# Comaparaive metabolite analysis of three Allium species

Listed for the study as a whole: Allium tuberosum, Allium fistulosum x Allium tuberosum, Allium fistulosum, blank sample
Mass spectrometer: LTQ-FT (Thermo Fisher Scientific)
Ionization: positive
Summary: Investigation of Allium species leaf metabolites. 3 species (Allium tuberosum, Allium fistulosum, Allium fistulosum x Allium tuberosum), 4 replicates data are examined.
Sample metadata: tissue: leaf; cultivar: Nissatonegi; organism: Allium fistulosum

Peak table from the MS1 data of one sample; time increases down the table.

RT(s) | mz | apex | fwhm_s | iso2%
2289 | 810.934 | 3.5e4 | 21 | -
2289 | 215.848 | 1.8e4 | 21 | -
2289 | 357.014 | 1.2e4 | 14 | -
2292 | 810.878 | 3.0e4 | 55 | -
2296 | 470.357 | 1.7e4 | 61 | -
2296 | 343.266 | 1.2e4 | 21 | -
2296 | 379.043 | 1.1e4 | 16 | -
2298 | 539.617 | 2.1e4 | 21 | -
2298 | 463.123 | 1.6e4 | 14 | -
2298 | 380.023 | 1.1e4 | 71 | -
2300 | 249.206 | 4.4e4 | 87 | -
2300 | 702.214 | 1.9e4 | 24 | -
2300 | 269.813 | 1.7e4 | 21 | -
2300 | 198.185 | 1.5e4 | 26 | -
2302 | 327.058 | 2.9e4 | 24 | -
2302 | 561.231 | 2.5e4 | 29 | -
2302 | 419.191 | 1.7e4 | 20 | -
2302 | 1102.670 | 1.5e4 | 18 | -
2304 | 224.012 | 7.4e4 | 37 | -
2304 | 810.902 | 7.2e4 | 16 | -
2304 | 235.183 | 4.6e4 | 8 | -
2304 | 885.486 | 3.7e4 | 10 | -
2306 | 482.154 | 1.4e4 | 25 | -
2306 | 1118.689 | 1.4e4 | 37 | -
2308 | 315.089 | 4.4e4 | 16 | -
2310 | 896.451 | 7.8e4 | 10 | -
2310 | 415.321 | 6.0e4 | 12 | -
2310 | 495.249 | 3.9e4 | 10 | -
2310 | 376.032 | 2.7e4 | 85 | -
2310 | 378.029 | 2.4e4 | 14 | -
2310 | 1120.730 | 1.8e4 | 47 | -
2310 | 1101.667 | 1.7e4 | 16 | -
2310 | 414.010 | 1.2e4 | 56 | -
2310 | 612.290 | 1.1e4 | 23 | -
2312 | 397.310 | 7.8e4 | 14 | -
2312 | 969.415 | 7.5e4 | 14 | -
2312 | 537.150 | 7.3e4 | 93 | -
2312 | 886.517 | 1.7e4 | 14 | -
2312 | 539.146 | 1.6e4 | 61 | -
2312 | 610.317 | 1.3e4 | 10 | -
2314 | 480.157 | 4.8e4 | 112 | -
2314 | 269.070 | 3.8e4 | 12 | -
2314 | 1010.442 | 3.2e4 | 10 | -
2314 | 1184.579 | 2.5e4 | 8 | -
2314 | 869.441 | 2.4e4 | 10 | -
2314 | 503.242 | 1.5e4 | 12 | -
2316 | 389.103 | 2.1e4 | 22 | -
2318 | 541.282 | 3.2e4 | 28 | -
2320 | 810.468 | 1.2e4 | 25 | -
2320 | 628.185 | 1.2e4 | 17 | -
2322 | 600.423 | 1.6e4 | 15 | -
2322 | 380.027 | 1.2e4 | 11 | -
2323 | 599.429 | 1.7e4 | 10 | -
2323 | 593.158 | 1.2e4 | 34 | -
2325 | 464.134 | 2.2e4 | 12 | -
2325 | 142.098 | 1.7e4 | 12 | -
2325 | 299.026 | 1.5e4 | 12 | -
2327 | 810.381 | 3.9e4 | 28 | -
2327 | 1056.592 | 3.3e4 | 52 | -
2327 | 1102.670 | 2.0e4 | 17 | -
2327 | 667.176 | 1.6e4 | 26 | -
2327 | 391.284 | 1.4e4 | 10 | -
2330 | 237.044 | 8.2e4 | 7 | -
2330 | 224.012 | 5.8e4 | 10 | -
2330 | 377.994 | 2.4e4 | 9 | -
2330 | 482.154 | 1.5e4 | 14 | -
2330 | 463.137 | 1.4e4 | 12 | -
2332 | 1120.731 | 1.4e4 | 16 | -
2333 | 845.318 | 2.6e4 | 21 | -
2339 | 810.880 | 3.4e4 | 58 | -
2339 | 269.814 | 1.5e4 | 13 | -
2339 | 227.983 | 1.5e4 | 60 | -
2339 | 537.159 | 1.0e4 | 18 | -
2341 | 537.150 | 7.2e4 | 18 | -
2341 | 630.191 | 2.0e4 | 41 | -
2341 | 343.266 | 1.5e4 | 13 | -
2343 | 1056.843 | 3.3e4 | 50 | -
2343 | 380.036 | 2.2e4 | 87 | -
2344 | 625.276 | 1.3e4 | 22 | -
2346 | 241.074 | 2.0e4 | 54 | -
2346 | 142.098 | 1.9e4 | 65 | -
2346 | 318.093 | 1.3e4 | 9 | -
2348 | 489.037 | 3.0e4 | 147 | -
2348 | 496.226 | 2.4e4 | 13 | -
2348 | 563.056 | 1.8e4 | 84 | -
2348 | 317.095 | 1.3e4 | 80 | -
2350 | 723.431 | 7.5e4 | 11 | -
2350 | 480.157 | 5.2e4 | 24 | -
2350 | 872.501 | 3.3e4 | 11 | -
2350 | 955.399 | 3.3e4 | 11 | -
2350 | 1101.665 | 1.5e4 | 16 | -
2350 | 380.024 | 1.2e4 | 58 | -
2352 | 224.012 | 7.4e4 | 36 | -
2352 | 578.311 | 2.2e4 | 52 | -
2352 | 1057.093 | 2.0e4 | 27 | -
2352 | 1101.610 | 1.1e4 | 9 | -
2354 | 469.354 | 4.4e4 | 16 | -
2354 | 343.266 | 1.3e4 | 23 | -
2357 | 269.812 | 2.2e4 | 20 | -
2357 | 609.240 | 2.0e4 | 146 | -
2357 | 389.105 | 1.9e4 | 31 | -
2357 | 378.028 | 1.8e4 | 22 | -
2357 | 818.914 | 1.8e4 | 70 | -
2357 | 568.191 | 1.3e4 | 9 | -
2359 | 236.184 | 6.5e4 | 120 | -
2359 | 539.627 | 2.1e4 | 20 | -
2359 | 215.849 | 1.6e4 | 63 | -
2361 | 811.374 | 1.9e4 | 34 | -
2363 | 315.089 | 4.1e4 | 55 | -
2363 | 280.248 | 1.5e4 | 16 | -
2363 | 1139.653 | 1.4e4 | 59 | -
2363 | 1101.733 | 1.0e4 | 14 | -
2364 | 623.214 | 6.5e4 | 11 | -
2364 | 406.066 | 3.1e4 | 7 | -
2364 | 420.082 | 1.7e4 | 11 | -
2366 | 554.176 | 4.8e4 | 155 | -
2366 | 997.315 | 3.2e4 | 11 | -
2366 | 391.284 | 1.2e4 | 9 | -
2368 | 539.611 | 2.3e4 | 41 | -
2370 | 378.039 | 4.4e4 | 88 | -
2370 | 381.035 | 4.3e4 | 165 | -
2370 | 723.431 | 3.1e4 | 11 | -
2370 | 496.226 | 1.5e4 | 11 | -
2370 | 483.050 | 1.2e4 | 42 | -
2372 | 409.031 | 3.2e4 | 119 | -
2372 | 647.267 | 2.7e4 | 11 | -
2372 | 540.602 | 2.6e4 | 13 | -
2372 | 378.028 | 1.8e4 | 25 | -
2372 | 470.357 | 1.7e4 | 13 | -
2372 | 380.037 | 1.6e4 | 7 | -
2373 | 593.158 | 1.3e4 | 46 | -
2375 | 330.337 | 4.6e4 | 7 | -
2375 | 628.220 | 1.4e4 | 7 | -
2377 | 559.254 | 1.5e4 | 14 | -
2379 | 541.281 | 3.2e4 | 45 | -
2379 | 345.282 | 1.7e4 | 14 | -
2379 | 1120.730 | 1.5e4 | 25 | -
2380 | 235.183 | 4.1e4 | 14 | -
2380 | 359.750 | 2.0e4 | 34 | -
2382 | 224.012 | 7.0e4 | 23 | -
2382 | 578.311 | 2.5e4 | 33 | -
2382 | 419.191 | 1.8e4 | 25 | -
2382 | 317.096 | 1.6e4 | 40 | -
2382 | 466.128 | 1.4e4 | 17 | -
2384 | 391.110 | 4.8e4 | 22 | -
2384 | 818.414 | 2.0e4 | 47 | -
2384 | 512.273 | 1.5e4 | 20 | -
2384 | 625.276 | 1.4e4 | 40 | -
2386 | 269.812 | 2.0e4 | 32 | -
2386 | 392.109 | 1.3e4 | 36 | -
2388 | 667.177 | 1.5e4 | 40 | -
2388 | 1408.458 | 1.5e4 | 18 | -
2388 | 378.018 | 1.4e4 | 20 | -
2388 | 537.159 | 1.2e4 | 56 | -
2390 | 1056.340 | 3.1e4 | 29 | -
2390 | 378.029 | 2.4e4 | 52 | -
2390 | 223.540 | 1.3e4 | 15 | -
2393 | 599.410 | 3.6e4 | 33 | -
2393 | 315.081 | 1.3e4 | 69 | -
2393 | 224.013 | 1.2e4 | 9 | -
2393 | 280.248 | 1.2e4 | 27 | -
2395 | 540.604 | 2.7e4 | 22 | -
2395 | 227.983 | 1.4e4 | 27 | -
2397 | 224.012 | 7.5e4 | 81 | -
2399 | 539.618 | 2.4e4 | 78 | -
2399 | 1140.653 | 1.7e4 | 14 | -
2399 | 380.027 | 1.4e4 | 13 | -
2399 | 1102.671 | 1.4e4 | 25 | -
2399 | 810.971 | 1.0e4 | 24 | -
2401 | 378.025 | 2.4e4 | 50 | -
2402 | 810.903 | 7.4e4 | 29 | -
2402 | 249.206 | 3.7e4 | 30 | -
2402 | 489.037 | 3.2e4 | 104 | -
2402 | 376.032 | 3.0e4 | 57 | -
2404 | 541.281 | 3.7e4 | 11 | -
2404 | 1120.730 | 1.5e4 | 30 | -
2406 | 1057.093 | 2.3e4 | 46 | -
2406 | 380.037 | 1.7e4 | 30 | -
2406 | 406.138 | 1.2e4 | 48 | -
2408 | 142.097 | 1.6e4 | 34 | -
2411 | 810.342 | 1.9e4 | 55 | -
2411 | 1101.734 | 1.2e4 | 22 | -
2413 | 463.137 | 2.1e4 | 48 | -
2413 | 399.045 | 1.5e4 | 28 | -
2413 | 463.142 | 1.3e4 | 10 | -
2413 | 466.127 | 1.2e4 | 25 | -
2413 | 389.100 | 1.1e4 | 24 | -
2415 | 541.281 | 3.1e4 | 23 | -
2415 | 558.920 | 2.7e4 | 26 | -
2415 | 615.405 | 2.0e4 | 37 | -
2415 | 578.813 | 1.1e4 | 11 | -
2417 | 480.157 | 6.3e4 | 113 | -
2417 | 519.139 | 3.0e4 | 66 | -
2419 | 415.018 | 2.1e4 | 38 | -
2419 | 224.186 | 1.2e4 | 17 | -
2419 | 380.025 | 1.1e4 | 46 | -
2421 | 515.035 | 2.0e4 | 58 | -
2421 | 463.116 | 1.4e4 | 38 | -
2421 | 410.030 | 1.2e4 | 34 | -
2423 | 818.414 | 2.1e4 | 33 | -
2423 | 343.266 | 1.9e4 | 51 | -
2423 | 483.050 | 1.6e4 | 27 | -
2423 | 641.271 | 1.3e4 | 12 | -
2425 | 376.032 | 2.5e4 | 13 | -
2425 | 612.289 | 1.5e4 | 44 | -
2427 | 703.213 | 1.5e4 | 17 | -
2427 | 541.273 | 1.3e4 | 17 | -
2431 | 810.953 | 2.3e4 | 118 | -
2433 | 610.294 | 4.0e4 | 112 | -
2434 | 224.012 | 5.6e4 | 15 | -
2434 | 318.093 | 1.3e4 | 36 | -
2436 | 249.206 | 3.3e4 | 19 | -
2436 | 1118.688 | 1.1e4 | 17 | -
2440 | 235.182 | 5.2e4 | 23 | -
2440 | 378.029 | 2.1e4 | 42 | -
2440 | 280.248 | 1.3e4 | 17 | -
2440 | 316.084 | 1.2e4 | 31 | -
2442 | 317.099 | 1.2e4 | 27 | -
2444 | 409.031 | 3.2e4 | 142 | -
2446 | 519.139 | 3.0e4 | 27 | -
2446 | 463.121 | 1.9e4 | 35 | -
2446 | 685.188 | 1.5e4 | 31 | -
2448 | 432.238 | 8.6e4 | 12 | -
2448 | 556.163 | 4.4e4 | 12 | -
2448 | 649.385 | 4.0e4 | 10 | -
2448 | 446.254 | 3.9e4 | 10 | -
2448 | 792.240 | 3.9e4 | 10 | -
2448 | 515.136 | 2.4e4 | 10 | -
2448 | 391.284 | 1.5e4 | 72 | -
2448 | 311.995 | 1.4e4 | 29 | -
2450 | 790.243 | 4.8e4 | 10 | -
2450 | 296.609 | 3.6e4 | 10 | -
2450 | 1023.458 | 1.9e4 | 10 | -
2452 | 554.176 | 6.5e4 | 81 | -
2452 | 142.097 | 1.6e4 | 40 | -
2454 | 249.206 | 3.6e4 | 28 | -
2454 | 376.032 | 3.0e4 | 23 | -
2454 | 515.036 | 1.8e4 | 17 | -
2454 | 1408.456 | 1.8e4 | 42 | -
2454 | 371.101 | 1.6e4 | 25 | -
2454 | 241.074 | 1.4e4 | 34 | -
2455 | 497.311 | 6.0e4 | 13 | -
2455 | 532.348 | 4.2e4 | 10 | -
2455 | 537.142 | 2.1e4 | 26 | -
2455 | 316.088 | 1.4e4 | 25 | -
2457 | 615.247 | 2.6e4 | 11 | -
2457 | 470.357 | 2.2e4 | 57 | -
2459 | 308.001 | 3.3e4 | 63 | -
2459 | 540.605 | 2.8e4 | 56 | -
2459 | 558.920 | 2.5e4 | 49 | -
2459 | 389.102 | 2.3e4 | 34 | -
2463 | 380.026 | 1.2e4 | 79 | -
2465 | 723.432 | 3.4e4 | 11 | -
2467 | 266.233 | 2.8e4 | 76 | -
2467 | 264.090 | 2.7e4 | 76 | -
2467 | 389.105 | 2.3e4 | 22 | -
2469 | 376.032 | 3.1e4 | 26 | -
2469 | 316.089 | 1.7e4 | 35 | -
2469 | 810.341 | 1.5e4 | 26 | -
2471 | 224.012 | 6.5e4 | 15 | -
2471 | 380.981 | 6.0e4 | 17 | -
2471 | 810.371 | 3.1e4 | 19 | -
2471 | 507.272 | 2.2e4 | 11 | -
2471 | 609.311 | 2.1e4 | 366 | -
2471 | 318.094 | 1.3e4 | 36 | -
2473 | 380.037 | 2.5e4 | 49 | -
2473 | 615.155 | 1.9e4 | 13 | -
2473 | 553.262 | 1.7e4 | 7 | -
2474 | 489.037 | 3.2e4 | 85 | -
2474 | 818.413 | 2.3e4 | 18 | -
2474 | 483.049 | 1.7e4 | 11 | -
2474 | 1101.665 | 1.6e4 | 26 | -
2474 | 989.257 | 1.6e4 | 7 | -
2478 | 811.920 | 7.8e4 | 521 | -
2478 | 381.036 | 4.4e4 | 89 | -
2478 | 810.873 | 3.2e4 | 17 | -
2478 | 309.998 | 2.9e4 | 56 | -
2478 | 318.089 | 2.4e4 | 90 | -
2480 | 1120.730 | 1.6e4 | 31 | -
2480 | 414.010 | 1.4e4 | 15 | -
2480 | 399.045 | 1.3e4 | 24 | -
2480 | 376.050 | 1.2e4 | 17 | -
2480 | 380.021 | 1.2e4 | 26 | -
2482 | 464.130 | 8.3e4 | 103 | -
2482 | 338.109 | 3.1e4 | 142 | -
2482 | 280.248 | 1.2e4 | 22 | -
2482 | 520.138 | 1.2e4 | 9 | -
2484 | 315.089 | 5.4e4 | 48 | -
2484 | 142.098 | 1.8e4 | 34 | -
2485 | 224.012 | 6.0e4 | 27 | -
2485 | 609.240 | 2.1e4 | 72 | -
2485 | 578.311 | 1.3e4 | 22 | -
2485 | 540.956 | 1.2e4 | 19 | -
2485 | 682.078 | 1.1e4 | 22 | -
2487 | 469.354 | 6.0e4 | 150 | -
2487 | 684.087 | 1.5e4 | 9 | -
2489 | 756.109 | 4.3e4 | 166 | -
2489 | 317.096 | 1.5e4 | 11 | -
2489 | 1123.641 | 1.4e4 | 22 | -
2489 | 379.043 | 1.2e4 | 18 | -
2489 | 609.321 | 1.1e4 | 19 | -
2491 | 558.586 | 2.6e4 | 42 | -
2491 | 297.137 | 1.4e4 | 25 | -
2493 | 454.293 | 6.1e4 | 12 | -
2493 | 482.154 | 1.9e4 | 16 | -
2494 | 515.322 | 6.9e4 | 10 | -
2494 | 480.157 | 5.7e4 | 53 | -
2494 | 264.090 | 2.6e4 | 17 | -
2494 | 538.156 | 1.5e4 | 74 | -
2494 | 1101.734 | 1.3e4 | 14 | -
2498 | 642.211 | 2.2e4 | 47 | -
2498 | 563.056 | 1.7e4 | 40 | -
2498 | 512.273 | 1.5e4 | 20 | -
2498 | 469.371 | 1.1e4 | 25 | -
2500 | 810.382 | 4.3e4 | 147 | -
2500 | 757.110 | 2.2e4 | 12 | -
2500 | 1125.686 | 1.8e4 | 68 | -
2501 | 818.916 | 1.3e4 | 12 | -
2503 | 224.012 | 4.9e4 | 14 | -
2503 | 317.138 | 2.7e4 | 9 | -
2503 | 104.168 | 1.3e4 | 18 | -
2505 | 465.127 | 5.6e4 | 132 | -
2507 | 610.294 | 3.7e4 | 47 | -
2508 | 496.340 | 8.2e4 | 11 | -
2508 | 682.091 | 5.4e4 | 221 | -
2508 | 811.438 | 2.8e4 | 51 | -
2508 | 682.076 | 1.3e4 | 32 | -
2508 | 1102.669 | 1.1e4 | 25 | -
2510 | 630.191 | 2.9e4 | 20 | -
2510 | 811.376 | 1.6e4 | 45 | -
2510 | 1123.644 | 1.4e4 | 20 | -
2512 | 541.282 | 3.0e4 | 20 | -
2512 | 235.178 | 2.9e4 | 9 | -
2514 | 371.155 | 1.2e4 | 9 | -
2514 | 380.022 | 1.2e4 | 34 | -
2516 | 466.127 | 1.8e4 | 107 | -
2516 | 399.046 | 1.3e4 | 7 | -
2516 | 611.180 | 1.3e4 | 15 | -
2516 | 311.995 | 1.1e4 | 17 | -
2518 | 142.098 | 1.8e4 | 41 | -
2520 | 236.184 | 6.6e4 | 8 | -
2520 | 235.182 | 5.3e4 | 8 | -
2520 | 378.029 | 2.5e4 | 38 | -
2520 | 683.090 | 2.3e4 | 98 | -
2520 | 547.008 | 1.6e4 | 27 | -
2523 | 463.120 | 2.4e4 | 24 | -
2525 | 810.434 | 5.6e4 | 421 | -
2525 | 625.362 | 1.4e4 | 17 | -
2525 | 318.093 | 1.4e4 | 53 | -
2527 | 389.101 | 2.0e4 | 19 | -
2527 | 578.311 | 1.6e4 | 13 | -
2529 | 297.082 | 4.7e4 | 125 | -
2529 | 1133.711 | 1.0e4 | 17 | -
2531 | 811.376 | 1.5e4 | 17 | -
2531 | 537.158 | 1.5e4 | 53 | -
2533 | 482.154 | 1.8e4 | 30 | -
2533 | 239.212 | 1.5e4 | 13 | -
2533 | 378.045 | 1.0e4 | 19 | -
2535 | 315.088 | 5.3e4 | 17 | -
2535 | 470.357 | 2.4e4 | 55 | -
2535 | 223.064 | 1.5e4 | 23 | -
2537 | 538.156 | 1.9e4 | 13 | -
2539 | 236.184 | 7.9e4 | 21 | -
2539 | 264.090 | 2.7e4 | 45 | -
2539 | 378.028 | 2.2e4 | 11 | -
2539 | 317.085 | 1.2e4 | 30 | -
2539 | 1118.690 | 1.1e4 | 57 | -
2540 | 378.041 | 4.2e4 | 21 | -
2540 | 376.032 | 3.3e4 | 76 | -
2540 | 812.420 | 2.5e4 | 23 | -
2540 | 280.248 | 1.6e4 | 38 | -
2540 | 612.290 | 1.2e4 | 34 | -
2542 | 810.937 | 4.5e4 | 314 | -
2542 | 380.022 | 1.4e4 | 40 | -
2544 | 249.206 | 3.6e4 | 83 | -
2544 | 811.386 | 1.5e4 | 40 | -
2544 | 537.167 | 1.1e4 | 46 | -
2546 | 343.266 | 2.1e4 | 32 | -
2546 | 1495.667 | 1.7e4 | 27 | -
2546 | 235.185 | 1.4e4 | 9 | -
2548 | 537.158 | 1.6e4 | 30 | -
2550 | 378.040 | 3.8e4 | 6 | -
2550 | 1120.731 | 1.3e4 | 40 | -
2550 | 380.025 | 1.1e4 | 44 | -
2552 | 480.157 | 6.9e4 | 51 | -
2552 | 469.354 | 6.1e4 | 67 | -
2552 | 358.368 | 2.6e4 | 11 | -
2552 | 537.142 | 2.0e4 | 26 | -
2552 | 594.156 | 1.4e4 | 21 | -
2552 | 142.097 | 1.3e4 | 23 | -
2554 | 818.915 | 2.2e4 | 29 | -
2558 | 512.273 | 2.6e4 | 40 | -
2558 | 643.210 | 1.2e4 | 35 | -
2559 | 381.036 | 4.4e4 | 92 | -
2559 | 1056.342 | 1.9e4 | 17 | -
2561 | 611.182 | 1.0e4 | 17 | -
2563 | 521.136 | 1.3e4 | 15 | -
2563 | 538.139 | 1.1e4 | 15 | -
2565 | 613.175 | 1.2e4 | 17 | -
2567 | 483.050 | 2.3e4 | 98 | -
